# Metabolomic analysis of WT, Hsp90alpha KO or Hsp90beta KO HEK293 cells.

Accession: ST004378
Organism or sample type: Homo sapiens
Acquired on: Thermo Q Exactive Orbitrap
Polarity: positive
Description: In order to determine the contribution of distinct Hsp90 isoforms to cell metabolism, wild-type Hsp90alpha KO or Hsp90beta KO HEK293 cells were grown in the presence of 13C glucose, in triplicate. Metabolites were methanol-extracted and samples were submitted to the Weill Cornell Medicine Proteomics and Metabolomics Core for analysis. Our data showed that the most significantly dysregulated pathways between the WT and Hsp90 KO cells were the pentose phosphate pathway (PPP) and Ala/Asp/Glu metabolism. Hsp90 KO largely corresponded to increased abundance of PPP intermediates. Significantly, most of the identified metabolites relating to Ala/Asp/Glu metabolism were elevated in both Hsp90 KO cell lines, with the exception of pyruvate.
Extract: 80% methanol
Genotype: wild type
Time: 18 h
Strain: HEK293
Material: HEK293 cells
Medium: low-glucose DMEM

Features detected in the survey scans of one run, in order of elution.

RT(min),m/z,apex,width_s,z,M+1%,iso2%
12.16,415.122,2.5e5,7,-,-,-
12.16,293.098,2.4e5,10,-,-,-
12.16,825.143,1.3e5,10,-,-,-
12.16,215.157,8.7e4,11,-,-,-
12.16,855.065,8.1e4,13,-,-,-
12.16,645.091,5.6e4,10,-,-,-
12.16,454.109,5.1e4,7,-,-,-
12.16,312.119,5.0e4,14,-,-,-
12.16,152.082,5.0e4,57,-,-,-
12.16,661.053,4.8e4,7,-,-,-
12.16,73.040,4.2e4,6,-,-,-
12.16,860.081,3.6e4,6,-,-,-
12.16,155.118,3.5e4,59,-,-,-
12.18,176.055,2.9e5,19,-,-,-
12.18,373.137,2.0e5,12,-,-,-
12.18,616.115,1.6e5,14,1,60,-
12.18,616.045,1.4e5,10,-,-,-
12.18,310.020,1.2e5,11,-,-,-
12.18,252.064,1.2e5,8,-,-,-
12.18,712.085,1.0e5,10,-,-,-
12.18,332.002,9.6e4,8,-,-,-
12.18,367.117,8.9e4,12,-,-,-
12.18,830.158,8.8e4,7,-,-,-
12.18,636.151,7.8e4,11,-,-,-
12.18,618.122,7.5e4,12,-,-,-
12.18,158.045,7.1e4,19,-,-,-
12.18,526.014,6.9e4,10,-,-,-
12.18,260.114,6.6e4,354,-,-,-
12.18,213.142,6.3e4,326,-,-,-
12.18,167.081,6.0e4,350,-,-,-
12.18,165.113,5.7e4,68,-,-,-
12.18,102.131,5.4e4,11,-,-,-
12.18,140.071,5.0e4,18,-,-,-
12.18,99.055,4.8e4,70,-,-,-
12.18,305.172,4.5e4,173,-,-,-
12.18,228.232,4.4e4,70,-,-,-
12.18,157.097,4.2e4,323,-,-,-
12.18,455.035,4.0e4,23,-,-,-
12.18,220.117,4.0e4,31,-,-,-
12.18,616.156,3.5e4,8,-,-,-
